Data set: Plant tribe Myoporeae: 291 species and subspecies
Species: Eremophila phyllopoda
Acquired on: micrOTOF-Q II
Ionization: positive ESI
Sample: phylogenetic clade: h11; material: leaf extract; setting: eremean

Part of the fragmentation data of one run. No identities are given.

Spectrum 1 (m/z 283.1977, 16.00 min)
173.0972 [100]
161.0959 [81]
175.1124 [59]
201.1280 [40]
159.0812 [38]
187.1127 [36]
69.0703 [32]
229.1568 [23]
109.1029 [19]
158.0703 [14]
147.0808 [13]
189.1302 [13]
185.0969 [12]
83.0853 [12]

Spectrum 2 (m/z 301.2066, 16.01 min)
173.0966 [100]
159.0803 [22]
161.0971 [19]
201.1248 [16]
229.1613 [15]
215.1419 [12]
69.0681 [12]
175.1115 [12]
213.1227 [12]
187.1119 [12]
145.1009 [10]
185.0965 [10]
155.0861 [9]
121.0656 [8]

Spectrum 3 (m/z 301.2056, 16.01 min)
173.0965 [100]
159.0791 [30]
187.1096 [25]
69.0692 [19]
229.1575 [18]
201.1276 [17]
171.0800 [17]
175.1094 [15]
215.1400 [14]
213.1270 [14]
161.0968 [13]
158.0726 [13]
185.0964 [11]
121.0645 [10]

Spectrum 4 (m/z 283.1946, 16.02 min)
173.0957 [100]
161.0965 [71]
175.1117 [44]
187.1097 [31]
69.0706 [23]
159.0775 [17]
201.1281 [16]
229.1554 [14]
121.0620 [13]
147.0809 [13]
83.0858 [11]
215.1445 [11]
155.0832 [10]
135.0794 [10]

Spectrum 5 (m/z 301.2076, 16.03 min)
173.0969 [100]
159.0792 [24]
213.1240 [20]
161.0976 [20]
187.1098 [14]
145.1011 [13]
69.0699 [13]
185.0953 [12]
227.1437 [12]
215.1413 [12]
171.0846 [11]
175.1150 [11]
229.1566 [10]
158.0757 [9]

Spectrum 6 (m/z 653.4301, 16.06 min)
299.2003 [100]
283.2052 [35]
213.1272 [22]
281.1903 [21]
159.0816 [19]
300.2053 [18]
301.2173 [17]
317.2133 [11]
173.0958 [9]
127.1114 [9]
284.2096 [8]
161.0961 [8]
225.1288 [7]
185.0962 [6]

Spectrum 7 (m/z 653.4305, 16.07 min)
299.1997 [100]
283.2062 [38]
281.1889 [24]
159.0806 [24]
301.2142 [23]
213.1276 [23]
300.2023 [20]
317.2111 [13]
161.0965 [11]
173.0949 [10]
127.1124 [9]
284.2100 [7]
227.1431 [7]
201.1257 [6]

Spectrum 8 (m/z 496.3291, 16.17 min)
184.0724 [100]
104.1083 [75]
105.1085 [9]
86.0945 [7]
313.2754 [6]
185.0815 [5]
186.0739 [5]
478.3229 [5]

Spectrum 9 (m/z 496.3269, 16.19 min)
184.0742 [100]
104.1065 [85]
478.3198 [11]
86.0953 [10]
185.0712 [8]
313.2799 [8]
105.1174 [6]
121.0807 [6]
258.1040 [5]

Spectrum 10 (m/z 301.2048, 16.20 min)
227.1426 [100]
185.0968 [90]
173.0974 [87]
159.0806 [50]
109.1006 [30]
213.1275 [30]
228.1435 [26]
161.0989 [24]
186.0994 [23]
171.0795 [23]
69.0708 [21]
199.1442 [16]
201.1239 [15]
145.1073 [13]

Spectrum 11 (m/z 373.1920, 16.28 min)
109.1018 [100]
205.0853 [29]
313.1801 [24]
81.0699 [11]
243.1119 [9]
187.0717 [8]
110.1052 [8]
314.1797 [8]
281.1876 [6]
203.0701 [6]
83.0892 [5]
67.0574 [5]
177.0550 [5]
281.2310 [5]

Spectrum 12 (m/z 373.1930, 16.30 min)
109.1015 [100]
205.0854 [29]
313.1817 [24]
314.1763 [10]
110.1034 [7]
67.0554 [7]
217.0859 [6]
229.0878 [5]
201.0977 [5]
225.1270 [5]
243.1012 [5]
203.0717 [5]
239.1791 [4]
159.0837 [4]

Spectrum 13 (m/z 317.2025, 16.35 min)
189.0904 [100]
175.0716 [38]
109.1000 [34]
69.0694 [24]
187.0736 [19]
299.1989 [17]
229.1249 [17]
161.0594 [17]
190.0915 [16]
177.0877 [15]
211.1124 [14]
143.0854 [14]
81.0689 [13]
171.0829 [13]

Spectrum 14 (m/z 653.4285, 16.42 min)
299.2017 [100]
283.2020 [48]
301.2196 [38]
159.0771 [32]
213.1287 [26]
317.2109 [20]
300.2022 [18]
281.1938 [16]
127.1137 [14]
173.0941 [14]
302.2215 [11]
318.2133 [11]
160.0824 [10]
171.0795 [10]

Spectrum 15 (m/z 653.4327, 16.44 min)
299.1995 [100]
283.2052 [41]
301.2156 [39]
281.1895 [29]
159.0801 [28]
300.2036 [24]
127.1106 [19]
213.1275 [18]
317.2143 [17]
123.1158 [13]
227.1422 [9]
141.1321 [8]
173.0963 [8]
243.1424 [7]

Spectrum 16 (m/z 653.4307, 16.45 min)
299.2000 [100]
301.2125 [36]
283.2066 [31]
159.0815 [29]
300.2049 [24]
213.1256 [22]
281.1927 [21]
317.2112 [18]
123.1153 [14]
302.2174 [14]
227.1409 [8]
171.0792 [7]
284.2125 [7]
225.1254 [7]

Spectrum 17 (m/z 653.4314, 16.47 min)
299.2022 [100]
159.0826 [33]
283.2066 [27]
213.1264 [24]
301.2193 [19]
281.1871 [19]
300.2003 [18]
127.1097 [16]
317.2090 [13]
123.1199 [10]
109.1002 [10]
302.2146 [9]
141.1213 [8]
284.2217 [7]

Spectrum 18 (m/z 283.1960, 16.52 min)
185.0958 [100]
227.1471 [59]
199.1142 [42]
213.1245 [27]
198.1057 [23]
212.1231 [16]
69.0700 [16]
201.1344 [16]
157.1031 [12]
214.1364 [12]
228.1484 [12]
186.1030 [11]
171.0757 [10]
209.1331 [10]

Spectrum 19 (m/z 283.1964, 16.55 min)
185.0959 [100]
227.1441 [59]
212.1179 [22]
199.1122 [21]
83.0841 [18]
213.1285 [16]
69.0707 [15]
186.1003 [14]
198.1013 [14]
201.1246 [14]
228.1447 [14]
171.0788 [14]
214.1393 [9]
157.0996 [9]

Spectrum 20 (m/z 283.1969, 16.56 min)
185.0963 [100]
227.1443 [61]
199.1117 [27]
212.1189 [20]
186.1017 [20]
213.1259 [17]
214.1342 [13]
171.0791 [12]
228.1487 [12]
201.1262 [11]
69.0697 [10]
173.0981 [9]
83.0866 [8]
157.1006 [8]

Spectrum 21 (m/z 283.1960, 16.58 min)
185.0962 [100]
227.1436 [65]
199.1111 [27]
212.1188 [22]
213.1270 [16]
228.1449 [14]
186.0983 [13]
201.1269 [10]
157.1006 [10]
69.0698 [10]
198.1040 [9]
199.1448 [9]
214.1337 [9]
83.0859 [8]

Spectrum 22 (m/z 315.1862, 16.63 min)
241.1215 [100]
213.1272 [54]
223.1131 [41]
159.0798 [38]
189.0920 [32]
201.0946 [24]
195.1163 [23]
242.1249 [22]
227.1451 [20]
173.0993 [18]
224.1266 [16]
171.0827 [16]
69.0690 [13]
211.1135 [13]

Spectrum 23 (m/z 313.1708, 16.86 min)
231.0995 [100]
271.1260 [23]
232.1049 [15]
185.0979 [14]
270.1275 [14]
229.0879 [14]
159.0792 [12]
243.1020 [12]
203.1080 [12]
147.0793 [10]
171.0834 [10]
231.1608 [10]
109.1003 [8]
107.0856 [8]

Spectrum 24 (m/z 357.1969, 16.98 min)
241.1225 [100]
297.1861 [83]
228.1130 [47]
223.1132 [37]
83.0850 [34]
215.1053 [30]
229.1279 [27]
279.1717 [24]
255.1389 [24]
227.1057 [22]
298.1892 [19]
195.1183 [18]
242.1261 [17]
213.0923 [8]

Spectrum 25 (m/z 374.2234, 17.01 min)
241.1230 [100]
223.1118 [22]
195.1187 [17]
242.1276 [12]
297.1821 [9]
224.1193 [7]
196.1242 [5]
255.1377 [4]
213.0964 [4]
302.1711 [4]
293.1974 [3]
298.1943 [3]
241.2428 [3]
279.1794 [3]

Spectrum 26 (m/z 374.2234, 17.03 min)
241.1244 [100]
223.1129 [35]
242.1248 [21]
195.1167 [13]
213.0889 [6]
224.1171 [6]
297.1851 [6]
226.0964 [5]
213.1400 [5]
255.1382 [4]
215.1057 [4]
228.1089 [4]
241.2247 [4]
196.1224 [3]

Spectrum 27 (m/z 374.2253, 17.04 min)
241.1219 [100]
242.1241 [23]
223.1120 [20]
195.1160 [19]
213.1200 [7]
297.1825 [6]
214.1476 [5]
213.0922 [5]
199.1173 [4]
224.1215 [4]
228.1089 [4]
226.1341 [4]
226.1043 [3]
215.0994 [3]

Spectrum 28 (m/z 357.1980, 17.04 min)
241.1220 [100]
223.1124 [36]
297.1843 [26]
242.1262 [26]
195.1178 [18]
228.1120 [15]
83.0853 [12]
255.1360 [8]
213.0941 [8]
227.1064 [7]
213.1260 [7]
298.1912 [7]
215.1040 [6]
199.1114 [6]

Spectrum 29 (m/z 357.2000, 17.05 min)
241.1221 [100]
223.1120 [31]
195.1169 [22]
297.1881 [21]
242.1244 [18]
228.1129 [13]
215.1059 [12]
83.0854 [9]
229.1256 [8]
255.1399 [8]
213.1248 [7]
298.1858 [5]
226.1082 [4]
197.0928 [4]

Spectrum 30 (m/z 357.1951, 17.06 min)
241.1225 [100]
223.1104 [32]
297.1849 [27]
195.1136 [19]
242.1286 [14]
228.1134 [12]
83.0839 [11]
215.1068 [9]
255.1380 [9]
227.1094 [8]
224.1133 [7]
213.1169 [5]
229.1171 [5]
209.0960 [4]
